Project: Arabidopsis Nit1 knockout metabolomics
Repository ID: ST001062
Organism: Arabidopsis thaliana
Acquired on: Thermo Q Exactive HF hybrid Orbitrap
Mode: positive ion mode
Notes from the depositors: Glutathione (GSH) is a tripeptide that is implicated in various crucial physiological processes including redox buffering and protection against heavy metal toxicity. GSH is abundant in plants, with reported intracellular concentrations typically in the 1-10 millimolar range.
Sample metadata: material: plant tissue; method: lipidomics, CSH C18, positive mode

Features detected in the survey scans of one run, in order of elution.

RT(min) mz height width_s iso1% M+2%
3.44 201.1638 7.1e5 2 - -
3.44 129.0699 6.9e5 2 - -
3.44 185.1326 6.9e5 2 - -
3.44 285.2215 6.7e5 2 - -
3.44 487.3579 6.6e5 2 - -
3.44 157.1013 6.3e5 2 - -
3.44 138.3553 6.1e5 2 - -
3.44 197.1326 5.8e5 2 - -
3.44 258.0979 5.4e5 34 - -
3.44 142.0778 5.3e5 2 - -
3.44 595.4157 5.1e5 2 - -
3.44 335.2587 5.0e5 1 - -
3.44 627.4043 5.0e5 2 - -
3.45 492.4048 3.4e6 2 36 -
3.45 261.1488 1.6e6 2 - -
3.45 1119.8540 1.5e6 2 85 -
3.45 121.0286 1.3e6 2 - -
3.45 464.3735 1.3e6 2 18 -
3.45 803.5453 7.9e5 2 - -
3.46 876.6357 1.5e6 2 - -
3.46 411.7863 1.0e6 7 - -
3.46 450.3589 5.0e5 2 - -
3.46 812.5459 5.3e6 4 57 -
3.46 591.4176 5.1e6 3 46 -
3.46 770.5341 2.9e6 3 56 -
3.46 834.5267 2.5e6 2 - -
3.46 794.5336 1.9e6 4 44 -
3.46 341.2846 1.2e6 3 - -
3.46 435.3220 9.7e5 3 41 -
3.46 406.7755 8.6e5 2 - -
3.46 792.5176 6.4e5 3 - -
3.46 746.4982 6.4e5 1 - -
3.46 724.4915 5.6e5 2 - -
3.46 836.5379 5.4e5 1 - -
3.47 472.4365 8.6e5 2 - -
3.47 815.5253 5.6e5 1 - -
3.47 767.4716 5.1e5 1 - -
3.48 458.4208 3.8e6 2 39 -
3.48 259.1908 2.4e6 2 16 -
3.48 813.5126 1.4e6 2 - -
3.48 883.4624 8.9e5 2 51 -
3.48 301.1411 7.8e5 2 - -
3.48 241.1799 6.7e5 2 - -
3.48 129.0552 5.5e5 2 - -
3.48 354.3369 5.1e5 2 - -
3.48 424.7942 1.4e6 7 64 -
3.48 214.1004 8.7e5 6 - -
3.48 824.5412 6.5e5 2 - -
3.48 614.4930 6.5e5 3 50 -
3.49 848.5814 3.8e6 3 52 -
3.49 782.5415 3.1e6 2 44 -
3.49 861.4804 2.9e6 3 60 22
3.49 550.4169 1.5e6 2 - -
3.49 774.5281 9.9e5 2 62 19
3.49 584.4216 9.9e5 3 - -
3.49 486.4313 9.8e5 3 41 -
3.49 583.4149 9.6e5 2 - -
3.49 214.1272 9.1e5 2 - -
3.49 826.5659 9.0e5 2 - -
3.49 762.5176 7.6e5 2 - -
3.49 815.5661 6.1e5 2 45 -
3.49 824.5808 5.9e5 4 - -
3.49 214.1338 5.5e5 3 - -
3.49 900.5624 5.3e5 2 - -
3.50 855.5031 4.3e6 2 - -
3.50 796.5496 3.3e6 4 55 -
3.50 443.3889 2.7e6 2 31 -
3.50 468.4416 1.4e6 2 32 -
3.50 754.5024 1.1e6 3 57 -
3.50 712.4921 1.1e6 2 44 -
3.50 877.4860 8.7e5 3 51 -
3.50 884.5561 8.2e5 2 - -
3.50 421.7812 7.4e5 3 - -
3.50 422.2826 7.4e5 3 - -
3.50 381.3518 6.5e5 2 - -
3.50 613.4827 6.0e5 2 - -
3.50 746.4975 5.6e5 2 - -
3.50 746.5344 5.1e5 1 43 -
3.50 181.1224 5.0e5 4 - -
3.50 425.4470 5.0e5 2 - -
3.50 780.5188 4.9e5 3 57 -
3.50 774.5651 4.5e6 2 42 11
3.50 688.5007 1.3e6 3 33 -
3.50 413.7835 9.2e5 3 56 -
3.50 817.5419 5.4e5 3 - -
3.51 141.0006 3.7e6 13 - -
3.51 557.4208 2.8e6 2 35 -
3.51 298.3107 1.4e6 2 23 -
3.51 214.1018 1.0e6 8 - -
3.51 477.4098 6.8e5 3 34 -
3.51 219.0478 6.0e5 24 - -
3.52 782.4989 3.7e6 2 41 11
3.52 764.5322 2.8e6 2 54 14
3.52 593.4573 1.8e6 2 41 -
3.52 337.2741 1.3e6 2 22 -
3.52 783.5669 1.1e6 2 43 -
3.52 306.2794 8.9e5 2 - -
3.52 765.4724 7.7e5 3 56 -
3.52 763.5152 5.1e5 3 - -
3.52 760.4896 4.3e6 2 44 13
